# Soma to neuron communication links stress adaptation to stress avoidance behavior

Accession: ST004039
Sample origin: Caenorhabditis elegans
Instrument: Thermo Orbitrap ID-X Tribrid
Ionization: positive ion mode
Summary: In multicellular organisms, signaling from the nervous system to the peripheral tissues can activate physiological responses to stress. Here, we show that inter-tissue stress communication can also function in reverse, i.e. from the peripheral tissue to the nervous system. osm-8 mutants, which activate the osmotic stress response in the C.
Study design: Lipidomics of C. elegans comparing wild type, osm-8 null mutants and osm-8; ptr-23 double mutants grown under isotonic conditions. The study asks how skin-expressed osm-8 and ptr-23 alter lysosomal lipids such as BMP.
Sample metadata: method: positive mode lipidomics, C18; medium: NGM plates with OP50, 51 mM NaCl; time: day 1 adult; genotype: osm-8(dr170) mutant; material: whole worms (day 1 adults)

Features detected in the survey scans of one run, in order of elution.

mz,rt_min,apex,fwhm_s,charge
269.138,0.29,1.4e5,20,-
432.280,0.65,8.5e5,6,-
388.254,0.65,7.7e5,8,-
344.228,0.65,7.4e5,8,-
476.306,0.65,6.5e5,6,-
300.202,0.65,5.9e5,6,-
520.333,0.65,5.6e5,8,-
818.359,0.65,5.0e5,5,-
574.286,0.65,4.8e5,6,-
253.180,0.65,4.8e5,6,-
564.359,0.65,4.1e5,5,-
327.201,0.65,4.0e5,5,-
352.160,0.65,3.5e5,5,-
289.092,0.65,3.4e5,5,-
269.137,0.65,2.9e5,17,-
311.222,0.65,2.5e5,8,-
284.161,0.65,2.1e5,5,-
490.265,0.65,2.1e5,8,-
281.211,0.65,1.9e5,5,-
256.154,0.65,1.8e5,5,-
428.301,0.65,1.6e5,12,-
279.195,0.65,1.4e5,6,-
590.353,0.65,1.3e5,8,-
570.458,0.65,1.1e5,6,-
428.337,0.65,9.7e4,14,-
479.305,0.65,8.3e4,27,-
467.250,0.67,3.6e5,8,-
504.280,0.67,2.4e5,23,-
520.275,0.67,1.7e5,8,-
346.259,0.67,1.7e5,6,-
384.274,0.67,1.4e5,5,-
574.358,0.67,1.3e5,8,-
414.321,0.67,1.3e5,9,-
372.311,0.67,9.9e4,8,-
472.363,0.67,8.4e4,24,-
541.327,0.70,7.0e5,6,-
255.243,0.70,6.1e5,6,-
257.222,0.70,5.5e5,9,-
477.309,0.70,5.3e5,5,-
350.181,0.70,5.1e5,15,-
